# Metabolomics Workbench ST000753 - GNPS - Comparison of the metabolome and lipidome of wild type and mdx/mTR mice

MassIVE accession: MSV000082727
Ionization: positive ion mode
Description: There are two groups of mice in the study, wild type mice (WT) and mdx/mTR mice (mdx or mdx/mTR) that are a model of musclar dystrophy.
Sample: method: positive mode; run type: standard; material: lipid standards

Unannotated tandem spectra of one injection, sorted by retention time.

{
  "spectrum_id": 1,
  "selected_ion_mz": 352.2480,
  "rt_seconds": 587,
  "msms": [[74.098, 100], [279.094, 3], [352.248, 53]]
}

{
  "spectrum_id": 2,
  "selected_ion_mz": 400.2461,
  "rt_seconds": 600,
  "msms": [[88.113, 100], [102.128, 4], [197.118, 4], [238.944, 7], [299.150, 5], [311.995, 4], [314.997, 4], [315.190, 5], [339.946, 4], [339.990, 6], [342.164, 3], [382.324, 12], [383.274, 6], [383.353, 6], [400.252, 86]]
}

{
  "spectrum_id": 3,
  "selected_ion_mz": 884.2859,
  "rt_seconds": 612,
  "msms": [[578.815, 2], [579.819, 21], [580.827, 17], [581.833, 7], [582.832, 1], [610.871, 1], [611.878, 11], [612.883, 9], [613.890, 3], [884.281, 100]]
}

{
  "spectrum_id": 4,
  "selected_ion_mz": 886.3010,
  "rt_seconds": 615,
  "msms": [[580.825, 3], [581.833, 37], [582.841, 4], [612.882, 2], [613.890, 18], [614.893, 2], [886.294, 100]]
}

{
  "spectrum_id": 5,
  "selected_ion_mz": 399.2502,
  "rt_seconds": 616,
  "msms": [[59.061, 17], [88.113, 19], [173.096, 15], [175.007, 18], [199.073, 27], [256.963, 41], [296.294, 12], [299.168, 100], [317.114, 47], [338.927, 13], [338.966, 82], [338.997, 15], [339.169, 20], [358.142, 27], [362.902, 14], [381.316, 42], [382.192, 16], [382.377, 30]]
}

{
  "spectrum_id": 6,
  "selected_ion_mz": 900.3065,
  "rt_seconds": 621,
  "msms": [[595.861, 12], [596.845, 10], [596.874, 7], [597.875, 6], [611.870, 9], [612.886, 100], [613.888, 46], [900.304, 85]]
}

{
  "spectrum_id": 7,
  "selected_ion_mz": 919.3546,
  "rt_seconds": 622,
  "msms": [[612.889, 10], [613.891, 54], [614.895, 69], [615.904, 14], [916.423, 3], [919.354, 100]]
}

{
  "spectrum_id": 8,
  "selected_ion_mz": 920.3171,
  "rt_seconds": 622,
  "msms": [[612.887, 4], [613.892, 53], [614.895, 95], [615.898, 100], [616.903, 9], [917.413, 4]]
}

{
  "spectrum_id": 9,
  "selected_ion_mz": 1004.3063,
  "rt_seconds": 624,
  "msms": [[919.279, 13], [922.298, 89], [1004.298, 100]]
}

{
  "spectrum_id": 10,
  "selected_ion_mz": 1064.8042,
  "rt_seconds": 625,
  "msms": [[281.050, 6], [282.043, 6], [297.084, 4], [341.018, 4], [355.064, 15], [356.059, 5], [371.102, 10], [372.106, 3], [373.103, 3], [429.080, 6], [429.094, 6], [445.119, 11], [921.309, 4], [987.753, 4], [1029.673, 3], [1029.837, 6], [1029.890, 3], [1064.797, 100]]
}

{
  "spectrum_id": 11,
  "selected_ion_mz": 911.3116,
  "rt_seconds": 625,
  "msms": [[605.841, 2], [606.847, 18], [607.854, 23], [608.861, 21], [609.867, 16], [610.874, 12], [611.879, 10], [612.884, 6], [613.892, 2], [911.309, 100]]
}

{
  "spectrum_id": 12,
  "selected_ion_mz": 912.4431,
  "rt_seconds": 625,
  "msms": [[606.843, 9], [607.854, 85], [608.859, 100], [609.867, 90], [610.873, 65], [611.880, 49], [612.884, 31], [613.890, 14]]
}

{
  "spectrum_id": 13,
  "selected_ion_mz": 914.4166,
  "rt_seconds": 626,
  "msms": [[608.860, 12], [609.866, 92], [610.873, 100], [611.878, 81], [612.885, 50], [613.892, 23], [614.897, 3], [911.400, 4]]
}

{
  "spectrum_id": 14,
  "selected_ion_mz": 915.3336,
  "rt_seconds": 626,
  "msms": [[609.866, 8], [610.871, 50], [611.878, 54], [612.883, 39], [613.891, 18], [614.893, 3], [915.331, 100]]
}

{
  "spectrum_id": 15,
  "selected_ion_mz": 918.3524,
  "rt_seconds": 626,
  "msms": [[611.905, 4], [612.885, 27], [613.890, 80], [614.897, 28], [615.895, 3], [915.416, 3], [918.348, 100]]
}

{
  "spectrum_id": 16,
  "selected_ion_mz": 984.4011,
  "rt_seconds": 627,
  "msms": [[86.074, 2], [88.113, 10], [924.273, 4], [924.308, 2], [924.333, 6], [926.346, 3], [984.400, 100]]
}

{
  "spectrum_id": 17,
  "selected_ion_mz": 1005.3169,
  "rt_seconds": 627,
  "msms": [[920.286, 30], [920.323, 3], [922.318, 3], [923.308, 100], [961.293, 4]]
}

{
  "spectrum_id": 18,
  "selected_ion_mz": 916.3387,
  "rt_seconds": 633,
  "msms": [[610.867, 2], [611.874, 30], [612.882, 25], [613.889, 9], [916.337, 100]]
}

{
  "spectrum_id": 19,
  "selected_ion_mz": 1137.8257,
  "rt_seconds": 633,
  "msms": [[221.086, 2], [267.000, 2], [281.051, 4], [295.098, 2], [297.085, 2], [341.018, 6], [355.068, 15], [356.071, 4], [371.100, 24], [372.100, 2], [429.089, 9], [430.079, 2], [445.115, 13], [446.126, 2], [503.104, 4], [519.132, 2], [520.143, 2], [1137.816, 100]]
}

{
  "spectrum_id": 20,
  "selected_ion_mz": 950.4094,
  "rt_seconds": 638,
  "msms": [[612.882, 2], [613.892, 20], [614.895, 2], [644.944, 3], [645.948, 40], [646.953, 3], [950.408, 100]]
}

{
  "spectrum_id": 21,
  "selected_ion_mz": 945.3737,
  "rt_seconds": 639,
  "msms": [[608.862, 4], [609.861, 3], [609.887, 2], [610.873, 5], [611.880, 3], [612.872, 1], [639.913, 1], [640.917, 9], [641.925, 13], [642.927, 10], [643.937, 5], [643.967, 1], [644.938, 4], [645.936, 2], [885.568, 1], [945.381, 100]]
}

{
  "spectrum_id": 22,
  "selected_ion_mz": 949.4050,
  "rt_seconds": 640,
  "msms": [[612.884, 10], [613.896, 7], [643.948, 1], [644.942, 25], [645.948, 13], [949.405, 100]]
}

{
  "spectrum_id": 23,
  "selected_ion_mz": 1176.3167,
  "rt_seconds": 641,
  "msms": [[281.045, 14], [297.083, 15], [355.077, 80], [356.078, 55], [357.047, 12], [371.100, 100], [372.112, 29], [429.077, 14], [429.094, 26], [430.103, 35], [445.123, 80], [446.106, 41], [446.135, 13], [447.120, 13], [503.112, 14], [505.094, 10], [1158.351, 22], [1172.517, 22]]
}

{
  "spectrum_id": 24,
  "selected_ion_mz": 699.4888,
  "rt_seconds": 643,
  "msms": [[429.232, 1], [579.533, 14], [601.515, 19], [699.489, 100]]
}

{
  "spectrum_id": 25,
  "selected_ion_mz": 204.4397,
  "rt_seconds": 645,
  "msms": [[57.036, 5], [62.930, 7], [84.996, 4], [95.085, 11], [102.967, 6], [103.094, 6], [103.956, 15], [123.079, 25], [127.955, 61], [133.068, 4], [151.071, 10], [151.083, 5], [169.084, 36], [169.100, 8], [169.965, 100], [186.991, 56], [187.102, 21], [187.136, 8]]
}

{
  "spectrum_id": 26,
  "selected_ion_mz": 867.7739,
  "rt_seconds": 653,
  "msms": [[253.253, 4], [579.534, 76], [580.538, 100], [865.052, 3]]
}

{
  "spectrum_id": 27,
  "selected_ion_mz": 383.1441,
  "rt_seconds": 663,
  "msms": [[301.141, 100], [383.143, 13]]
}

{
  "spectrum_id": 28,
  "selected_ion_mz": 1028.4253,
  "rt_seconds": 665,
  "msms": [[579.545, 2], [607.557, 3], [633.922, 2], [634.933, 36], [635.941, 55], [636.935, 2], [760.016, 5], [761.004, 3], [761.030, 7], [1028.436, 100]]
}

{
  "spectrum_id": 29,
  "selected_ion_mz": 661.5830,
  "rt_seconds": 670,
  "msms": [[293.242, 2], [301.141, 14], [369.350, 1], [383.144, 4], [383.207, 1], [383.327, 2], [461.357, 1], [579.286, 1], [579.311, 1], [601.438, 1], [626.438, 1], [643.446, 1], [661.588, 100]]
}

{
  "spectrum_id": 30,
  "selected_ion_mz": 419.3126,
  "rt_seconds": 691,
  "msms": [[57.073, 4], [71.088, 29], [85.104, 14], [127.147, 24], [141.014, 7], [149.022, 100], [167.047, 5], [232.967, 7], [275.156, 18], [293.176, 15], [301.139, 50], [314.968, 6], [358.957, 16], [384.284, 17], [384.322, 13]]
}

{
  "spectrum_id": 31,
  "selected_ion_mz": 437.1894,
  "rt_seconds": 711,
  "msms": [[217.052, 9], [261.042, 16], [279.056, 3], [377.125, 59], [377.205, 3], [378.133, 5], [392.281, 2], [418.937, 2], [437.194, 100]]
}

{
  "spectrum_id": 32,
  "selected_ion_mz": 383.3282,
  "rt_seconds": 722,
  "msms": [[301.141, 99], [383.330, 100]]
}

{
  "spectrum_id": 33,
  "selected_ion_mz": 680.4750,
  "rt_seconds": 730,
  "msms": [[439.203, 4], [495.265, 16], [551.326, 18], [607.393, 31], [663.454, 100], [680.480, 31]]
}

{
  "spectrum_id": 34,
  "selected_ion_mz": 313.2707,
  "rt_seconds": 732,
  "msms": [[91.054, 66], [105.027, 5], [149.023, 100], [187.033, 4], [205.086, 32], [226.985, 5], [239.068, 5], [245.225, 3], [269.036, 10], [271.939, 5], [281.247, 7], [296.194, 8], [313.268, 15]]
}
